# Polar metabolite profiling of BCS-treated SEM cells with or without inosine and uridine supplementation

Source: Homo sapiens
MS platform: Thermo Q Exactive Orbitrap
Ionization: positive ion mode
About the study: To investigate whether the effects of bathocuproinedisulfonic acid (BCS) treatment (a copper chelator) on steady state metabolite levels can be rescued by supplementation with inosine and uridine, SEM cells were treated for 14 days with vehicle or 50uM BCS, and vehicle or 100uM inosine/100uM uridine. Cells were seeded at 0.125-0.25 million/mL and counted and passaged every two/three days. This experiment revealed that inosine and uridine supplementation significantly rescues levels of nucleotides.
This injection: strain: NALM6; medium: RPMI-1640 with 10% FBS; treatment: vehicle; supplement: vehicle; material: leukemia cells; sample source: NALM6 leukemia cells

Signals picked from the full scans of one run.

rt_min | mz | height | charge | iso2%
7.70 | 446.053 | 3.5e6 | - | -
7.70 | 709.071 | 3.4e6 | - | -
7.70 | 444.056 | 3.0e6 | - | -
7.70 | 336.053 | 2.4e6 | - | -
7.70 | 499.056 | 2.3e6 | - | -
7.70 | 132.116 | 2.0e6 | - | -
7.70 | 497.059 | 1.9e6 | - | -
7.70 | 501.053 | 1.8e6 | - | -
7.70 | 342.044 | 1.7e6 | - | -
7.70 | 258.219 | 1.7e6 | - | -
7.70 | 74.060 | 1.6e6 | - | -
7.70 | 391.052 | 1.5e6 | - | -
7.70 | 355.068 | 1.3e6 | 1 | -
7.70 | 314.107 | 1.2e6 | - | -
7.70 | 450.047 | 1.1e6 | - | -
7.70 | 132.107 | 1.1e6 | - | -
7.72 | 120.065 | 2.0e7 | - | -
7.72 | 125.076 | 7.7e6 | - | -
7.72 | 129.066 | 5.6e6 | 1 | -
7.72 | 340.046 | 3.9e6 | - | -
7.72 | 232.042 | 2.1e6 | - | -
7.72 | 448.050 | 2.0e6 | - | -
7.72 | 719.056 | 1.6e6 | - | -
7.72 | 189.037 | 1.3e6 | - | -
7.72 | 179.040 | 1.2e6 | - | -
7.72 | 386.128 | 1.2e6 | 1 | -
7.72 | 190.035 | 1.2e6 | - | -
7.72 | 393.102 | 1.2e6 | - | -
7.72 | 258.003 | 1.2e6 | - | -
7.72 | 208.045 | 1.1e6 | - | -
7.72 | 261.060 | 1.0e6 | - | -
7.74 | 212.095 | 1.9e7 | 1 | 6
7.74 | 174.040 | 9.9e6 | 1 | -
7.74 | 203.066 | 5.1e6 | 1 | -
7.74 | 338.341 | 3.9e6 | 1 | -
7.74 | 100.112 | 2.8e6 | 1 | -
7.74 | 210.061 | 2.5e6 | - | -
7.74 | 410.073 | 1.6e6 | 1 | -
7.74 | 319.063 | 1.5e6 | - | -
7.74 | 132.037 | 1.5e6 | - | -
7.74 | 296.097 | 1.1e6 | - | -
7.74 | 177.039 | 1.1e6 | - | -
7.76 | 90.055 | 5.9e7 | 1 | 1
7.76 | 94.062 | 3.2e6 | - | -
7.76 | 209.077 | 1.7e6 | - | -
7.82 | 170.058 | 2.0e7 | 1 | -
7.82 | 348.070 | 7.2e6 | - | -
7.82 | 281.097 | 2.7e6 | - | -
7.89 | 84.044 | 2.2e6 | - | -
7.89 | 146.092 | 1.4e6 | - | -
7.97 | 664.116 | 1.4e7 | 1 | 6
7.97 | 332.561 | 3.7e6 | 1 | -
7.99 | 123.055 | 1.8e6 | 1 | -
7.99 | 136.062 | 1.4e6 | - | -
8.01 | 84.044 | 7.7e6 | - | -
8.01 | 101.071 | 2.3e6 | 1 | -
8.01 | 437.092 | 1.4e6 | 1 | -
8.03 | 148.060 | 5.4e6 | - | -
8.05 | 130.055 | 1.5e6 | - | -
8.07 | 147.076 | 1.7e8 | 1 | 1
8.07 | 148.080 | 9.5e6 | 1 | -
8.07 | 133.061 | 2.4e6 | - | -
8.07 | 92.016 | 1.5e6 | - | -
8.07 | 132.054 | 1.3e6 | - | -
8.08 | 130.045 | 1.3e6 | - | -
8.08 | 148.073 | 1.3e6 | - | -
8.08 | 130.054 | 1.1e6 | - | -
8.10 | 110.027 | 2.3e7 | 1 | 4
8.10 | 92.016 | 1.7e6 | - | -
8.12 | 108.011 | 1.2e6 | - | -
8.12 | 376.051 | 1.2e6 | - | -
8.14 | 126.022 | 1.3e8 | 1 | 5
8.14 | 251.036 | 8.7e6 | 1 | 9
8.14 | 626.079 | 1.6e6 | 1 | 20
8.16 | 167.048 | 2.5e6 | - | -
8.16 | 501.066 | 1.9e6 | 1 | 18
8.16 | 148.004 | 1.8e6 | - | -
8.16 | 773.075 | 1.3e6 | - | -
8.18 | 133.061 | 1.9e7 | - | -
8.18 | 144.982 | 1.7e6 | - | -
8.20 | 361.182 | 1.8e6 | 1 | -
8.22 | 90.055 | 2.4e7 | - | -
8.24 | 129.018 | 4.0e6 | - | -
8.26 | 192.050 | 6.1e6 | - | -
8.26 | 336.089 | 5.4e6 | - | -
8.28 | 90.055 | 1.9e7 | - | -
8.28 | 333.086 | 1.7e7 | 1 | 1
8.28 | 233.076 | 6.9e6 | - | -
8.28 | 276.071 | 1.3e6 | - | -
8.29 | 177.039 | 3.2e7 | 1 | 1
8.29 | 361.056 | 1.1e7 | 1 | 3
8.29 | 141.018 | 8.0e6 | 1 | -
8.29 | 129.018 | 4.8e6 | 1 | -
8.29 | 199.021 | 4.7e6 | 1 | -
8.29 | 378.083 | 3.8e6 | 1 | 4
8.29 | 95.013 | 3.3e6 | 1 | -
8.29 | 194.066 | 3.2e6 | 1 | -
8.29 | 360.060 | 2.9e6 | - | -
8.29 | 232.042 | 1.6e6 | 1 | -
8.29 | 382.042 | 1.5e6 | - | -
8.31 | 130.159 | 1.7e6 | - | -
8.31 | 210.061 | 1.4e6 | - | -
8.33 | 104.071 | 2.5e6 | - | -
8.35 | 383.038 | 6.2e6 | 1 | 3
8.35 | 102.055 | 3.3e6 | - | -
8.37 | 132.077 | 8.9e6 | - | -
8.37 | 263.087 | 4.7e6 | 1 | -
8.37 | 368.081 | 1.5e6 | - | -
8.39 | 191.066 | 1.3e6 | - | -
8.43 | 133.061 | 7.8e7 | 1 | 1
8.43 | 84.044 | 1.5e7 | - | -
8.43 | 87.055 | 6.5e6 | 1 | -
8.43 | 116.034 | 3.7e6 | 1 | -
8.43 | 393.102 | 1.2e6 | - | -
8.43 | 493.110 | 1.1e6 | 1 | -
8.45 | 154.074 | 6.4e6 | - | -
8.45 | 156.042 | 1.5e6 | - | -
8.45 | 294.081 | 1.0e6 | - | -
8.47 | 184.062 | 1.1e6 | - | -
8.49 | 148.060 | 4.3e8 | 1 | 1
8.49 | 84.044 | 3.0e7 | 1 | -
8.49 | 125.000 | 2.4e6 | - | -
8.49 | 508.110 | 1.8e6 | - | -
8.51 | 184.073 | 4.6e8 | 1 | 1
8.51 | 185.071 | 1.8e6 | - | -
8.52 | 130.050 | 2.1e8 | 1 | 1
8.52 | 102.055 | 2.6e7 | 1 | -
8.52 | 154.074 | 1.5e7 | - | -
8.52 | 131.053 | 1.2e7 | 1 | -
8.52 | 136.064 | 4.6e6 | - | -
8.52 | 148.054 | 3.2e6 | - | -
8.52 | 148.056 | 3.0e6 | - | -
8.52 | 148.066 | 2.8e6 | - | -
8.52 | 131.034 | 2.1e6 | - | -
8.52 | 149.058 | 1.8e6 | - | -
8.52 | 148.068 | 1.4e6 | - | -
8.54 | 367.139 | 5.2e6 | 1 | -
8.54 | 171.076 | 4.8e6 | - | -
8.54 | 206.055 | 2.5e6 | - | -
8.54 | 219.097 | 1.4e6 | - | -
8.54 | 148.052 | 1.2e6 | - | -
8.56 | 130.055 | 1.3e6 | - | -
8.56 | 148.012 | 1.3e6 | - | -
8.58 | 131.053 | 1.0e7 | - | -
8.58 | 76.039 | 3.6e6 | - | -
8.58 | 184.066 | 3.2e6 | - | -
8.58 | 238.045 | 1.1e6 | - | -
8.62 | 216.063 | 1.3e7 | 1 | -
8.62 | 132.077 | 4.9e6 | - | -
8.62 | 198.053 | 1.2e6 | - | -
8.64 | 76.039 | 3.6e6 | - | -
8.64 | 118.061 | 1.8e6 | - | -
8.66 | 106.050 | 3.9e6 | 1 | -
8.66 | 110.057 | 2.5e6 | - | -
8.66 | 184.006 | 1.4e6 | - | -
8.66 | 427.099 | 1.1e6 | - | -
8.68 | 125.000 | 1.8e6 | - | -
8.70 | 399.144 | 5.7e6 | 1 | -
8.70 | 688.134 | 1.4e6 | 1 | 15
8.72 | 132.065 | 2.3e6 | - | -
8.73 | 184.066 | 2.2e6 | - | -
8.75 | 505.069 | 6.6e7 | 1 | 9
8.75 | 147.076 | 8.3e6 | - | -
8.75 | 176.103 | 3.9e6 | 1 | -
8.75 | 306.075 | 2.9e6 | 1 | 6
8.75 | 185.071 | 1.1e6 | - | -
8.77 | 508.073 | 2.0e7 | 1 | 8
8.77 | 162.076 | 6.2e6 | 1 | -
8.77 | 263.087 | 5.2e6 | 1 | -
8.77 | 159.076 | 3.2e6 | 1 | -
8.77 | 180.087 | 1.8e6 | 1 | -
8.77 | 130.159 | 1.5e6 | - | -
8.77 | 88.039 | 1.2e6 | - | -
8.79 | 134.045 | 5.1e6 | 1 | -
8.81 | 139.055 | 2.6e6 | - | -
8.81 | 527.052 | 1.6e6 | - | -
8.83 | 173.021 | 2.0e6 | - | -
8.85 | 98.984 | 1.1e6 | - | -
8.87 | 130.159 | 2.1e6 | - | -
8.87 | 410.073 | 1.6e6 | 1 | -
8.89 | 419.081 | 2.0e6 | 1 | -
8.91 | 148.060 | 6.5e7 | - | -
8.91 | 184.065 | 1.6e6 | - | -
8.91 | 437.092 | 1.1e6 | 1 | -
8.91 | 184.140 | 1.0e6 | - | -
8.93 | 459.074 | 1.7e6 | 1 | -
8.98 | 245.113 | 2.7e6 | 1 | -
8.98 | 301.052 | 1.1e6 | 1 | -
9.04 | 428.036 | 2.8e6 | - | -
9.04 | 138.055 | 1.4e6 | - | -
9.04 | 315.058 | 1.1e6 | 1 | -
9.06 | 262.050 | 4.7e6 | - | -
9.10 | 130.159 | 2.6e6 | - | -
9.10 | 269.099 | 1.1e6 | - | -
9.12 | 608.089 | 7.5e6 | 1 | 6
9.12 | 296.064 | 1.1e6 | - | -
9.16 | 138.055 | 2.5e6 | 1 | -
9.16 | 630.070 | 1.1e6 | 1 | -
9.18 | 204.087 | 5.3e6 | 1 | -
9.18 | 144.065 | 1.2e6 | - | -
9.21 | 166.071 | 3.3e7 | 1 | 2
9.23 | 130.159 | 2.6e6 | - | -
9.23 | 191.066 | 1.3e6 | - | -
9.27 | 231.097 | 2.9e6 | 1 | -
9.27 | 360.113 | 2.3e6 | 1 | -
9.27 | 120.065 | 2.1e6 | - | -
9.29 | 293.097 | 1.2e7 | 1 | 2
9.31 | 224.076 | 2.1e6 | 1 | -
9.33 | 210.061 | 1.7e7 | 1 | 1
9.33 | 192.050 | 1.5e7 | 1 | 1
9.33 | 233.027 | 9.5e6 | 1 | 2
9.33 | 174.040 | 4.5e6 | 1 | -
9.33 | 365.068 | 3.2e6 | 1 | -
9.33 | 338.341 | 2.7e6 | 1 | -
9.33 | 349.054 | 1.8e6 | - | -
9.33 | 137.046 | 1.1e6 | - | -
9.35 | 275.087 | 2.0e6 | - | -
9.35 | 228.071 | 1.6e6 | - | -
9.37 | 324.092 | 1.0e6 | - | -
9.41 | 248.076 | 1.7e6 | 1 | -
9.41 | 131.034 | 1.3e6 | - | -
9.43 | 226.180 | 1.6e6 | - | -
9.43 | 112.039 | 1.1e6 | - | -
9.43 | 428.083 | 1.1e6 | - | -
9.44 | 165.087 | 4.8e6 | 1 | -
9.44 | 402.087 | 3.3e6 | 1 | -
9.44 | 321.092 | 2.6e6 | 1 | -
9.44 | 278.086 | 2.6e6 | 1 | -
9.44 | 384.076 | 2.2e6 | 1 | -
9.44 | 322.076 | 2.2e6 | - | -
9.44 | 407.042 | 1.7e6 | 1 | -
9.44 | 365.082 | 1.7e6 | 1 | -
9.44 | 319.077 | 1.6e6 | 1 | -
9.44 | 366.065 | 1.3e6 | 1 | -
9.44 | 239.066 | 1.3e6 | - | -
9.44 | 340.087 | 1.1e6 | - | -
9.46 | 226.056 | 1.4e6 | - | -
9.48 | 230.066 | 1.9e6 | 1 | -
9.52 | 231.011 | 6.9e6 | 1 | -
9.52 | 363.053 | 1.1e6 | - | -
9.52 | 358.097 | 1.1e6 | - | -
9.54 | 263.123 | 2.4e6 | 1 | -
9.66 | 335.073 | 2.6e6 | 1 | -
9.72 | 234.108 | 1.5e6 | 1 | -
9.73 | 165.087 | 1.0e7 | - | -
9.73 | 104.107 | 1.9e6 | 1 | -
9.75 | 384.076 | 1.1e6 | - | -
9.77 | 148.060 | 9.8e6 | - | -
9.77 | 321.092 | 3.2e6 | - | -
9.77 | 296.097 | 2.8e6 | - | -
9.77 | 130.159 | 2.5e6 | - | -
9.77 | 257.076 | 2.1e6 | - | -
9.77 | 322.076 | 2.0e6 | - | -
9.77 | 365.082 | 2.0e6 | - | -
9.77 | 275.087 | 1.8e6 | - | -
9.77 | 164.103 | 1.8e6 | - | -
9.77 | 366.066 | 1.7e6 | - | -
9.77 | 231.097 | 1.6e6 | - | -
9.77 | 319.077 | 1.5e6 | - | -
9.77 | 232.081 | 1.5e6 | - | -
9.77 | 276.071 | 1.5e6 | - | -
9.77 | 239.066 | 1.4e6 | - | -
9.77 | 303.082 | 1.1e6 | - | -
9.77 | 294.081 | 1.1e6 | - | -
9.85 | 203.053 | 1.0e6 | - | -
9.93 | 165.087 | 7.1e6 | - | -
9.93 | 148.060 | 6.1e6 | - | -
9.95 | 347.058 | 2.1e6 | - | -
10.03 | 342.103 | 2.3e6 | 1 | -
10.06 | 136.062 | 1.7e6 | - | -
10.08 | 231.011 | 5.6e6 | 1 | 2
10.12 | 405.009 | 2.5e6 | 1 | -
10.12 | 584.088 | 1.6e6 | 1 | 5
10.16 | 226.056 | 6.5e6 | 1 | 2
10.16 | 321.092 | 1.5e6 | - | -
10.16 | 257.076 | 1.3e6 | - | -
10.16 | 231.097 | 1.1e6 | - | -
10.20 | 136.062 | 3.4e6 | 1 | -
10.22 | 737.993 | 4.0e6 | 1 | 18
10.22 | 291.129 | 2.0e6 | - | -
10.24 | 508.003 | 2.1e7 | 1 | 3
10.24 | 529.972 | 6.1e6 | 1 | 16
10.24 | 570.998 | 3.0e6 | 1 | 17
10.30 | 212.095 | 1.1e7 | - | -
10.37 | 382.078 | 2.7e6 | - | -
10.37 | 134.045 | 1.4e6 | - | -
10.39 | 166.071 | 4.4e6 | - | -
10.39 | 231.097 | 4.0e6 | - | -
10.39 | 321.092 | 2.7e6 | - | -
10.39 | 278.087 | 2.5e6 | - | -
10.39 | 257.076 | 2.4e6 | - | -
10.39 | 249.108 | 1.8e6 | - | -
10.39 | 319.077 | 1.8e6 | - | -
10.39 | 239.066 | 1.8e6 | - | -
10.39 | 275.087 | 1.8e6 | - | -
10.39 | 232.081 | 1.5e6 | - | -
10.39 | 296.097 | 1.5e6 | - | -
10.39 | 247.092 | 1.1e6 | - | -
10.39 | 303.082 | 1.1e6 | - | -
10.39 | 185.092 | 1.1e6 | - | -
10.41 | 177.051 | 1.4e6 | 1 | -
10.45 | 362.119 | 2.7e6 | 1 | 4
10.49 | 375.114 | 2.3e6 | 1 | -
10.53 | 470.080 | 1.1e6 | 1 | -
10.57 | 166.071 | 3.9e6 | - | -
10.57 | 321.092 | 2.2e6 | - | -
10.57 | 278.087 | 2.2e6 | - | -
10.57 | 277.103 | 2.2e6 | 1 | -
10.57 | 257.077 | 2.1e6 | - | -
10.57 | 319.077 | 1.5e6 | - | -
10.57 | 239.066 | 1.5e6 | - | -
10.57 | 275.087 | 1.4e6 | - | -
10.57 | 232.081 | 1.3e6 | - | -
10.57 | 258.110 | 1.3e6 | - | -
10.57 | 296.097 | 1.2e6 | - | -
10.57 | 185.092 | 1.1e6 | - | -
10.67 | 242.642 | 2.8e6 | 2 | -
10.72 | 442.063 | 1.5e6 | - | -
10.90 | 344.108 | 1.4e6 | 1 | -
11.00 | 247.056 | 1.2e6 | 1 | -
11.10 | 165.088 | 4.8e6 | - | -
11.10 | 166.071 | 1.5e6 | - | -
11.10 | 231.097 | 1.1e6 | - | -
11.12 | 262.050 | 1.6e6 | 1 | -
11.21 | 428.084 | 2.1e6 | 1 | -
11.21 | 263.087 | 1.6e6 | 1 | -
11.27 | 201.039 | 1.7e6 | 1 | -
11.37 | 166.071 | 2.0e6 | - | -
11.37 | 231.097 | 1.5e6 | - | -
11.37 | 249.108 | 1.0e6 | - | -
11.41 | 484.975 | 4.4e6 | 1 | 4
11.41 | 502.002 | 3.1e6 | 1 | 3
11.41 | 547.972 | 1.5e6 | 1 | 16
11.41 | 384.077 | 1.4e6 | 1 | -
11.43 | 506.943 | 1.9e6 | 1 | 16
11.45 | 215.016 | 2.4e6 | 1 | -
11.77 | 361.039 | 1.4e6 | 1 | -
11.78 | 483.991 | 2.2e6 | 1 | 3
11.82 | 306.093 | 1.7e6 | 1 | -
11.82 | 400.088 | 1.1e6 | 1 | -
11.96 | 402.087 | 1.0e6 | 1 | -
12.00 | 156.077 | 2.5e6 | - | -
12.28 | 156.077 | 3.1e6 | - | -
12.34 | 133.097 | 1.2e6 | 1 | -
12.42 | 156.077 | 3.0e6 | - | -
12.46 | 523.998 | 1.9e6 | 1 | 4
12.71 | 366.066 | 1.6e6 | 1 | 3
13.09 | 246.181 | 1.2e6 | 1 | -
13.13 | 322.076 | 3.2e7 | 1 | 2
13.13 | 665.127 | 9.1e6 | 1 | 6
13.13 | 304.066 | 3.3e6 | 1 | 2
13.13 | 380.129 | 1.0e6 | 1 | -
13.15 | 344.058 | 2.4e7 | 1 | 2
13.15 | 360.032 | 3.7e6 | 1 | 6
13.23 | 130.159 | 1.2e6 | - | -
13.39 | 165.088 | 5.0e6 | - | -
13.39 | 156.077 | 3.5e6 | - | -
13.45 | 155.127 | 4.8e6 | - | -
13.45 | 137.103 | 2.4e6 | - | -
13.81 | 171.149 | 1.5e6 | - | -
13.83 | 175.119 | 4.8e7 | - | -
13.91 | 130.159 | 1.0e6 | - | -
14.01 | 175.119 | 7.4e7 | 1 | -
14.01 | 130.159 | 1.0e6 | - | -
14.03 | 184.124 | 1.2e6 | - | -
14.07 | 185.127 | 2.9e7 | - | -
14.07 | 176.116 | 1.0e6 | - | -
14.27 | 171.149 | 1.5e6 | - | -
14.67 | 156.077 | 2.5e6 | - | -
14.79 | 156.077 | 2.5e6 | - | -
15.17 | 175.119 | 4.0e6 | - | -
16.13 | 175.119 | 1.6e6 | - | -
16.21 | 175.119 | 1.6e6 | - | -
16.66 | 165.088 | 1.9e6 | - | -
16.76 | 165.088 | 2.0e6 | - | -
17.12 | 128.953 | 1.6e6 | - | -
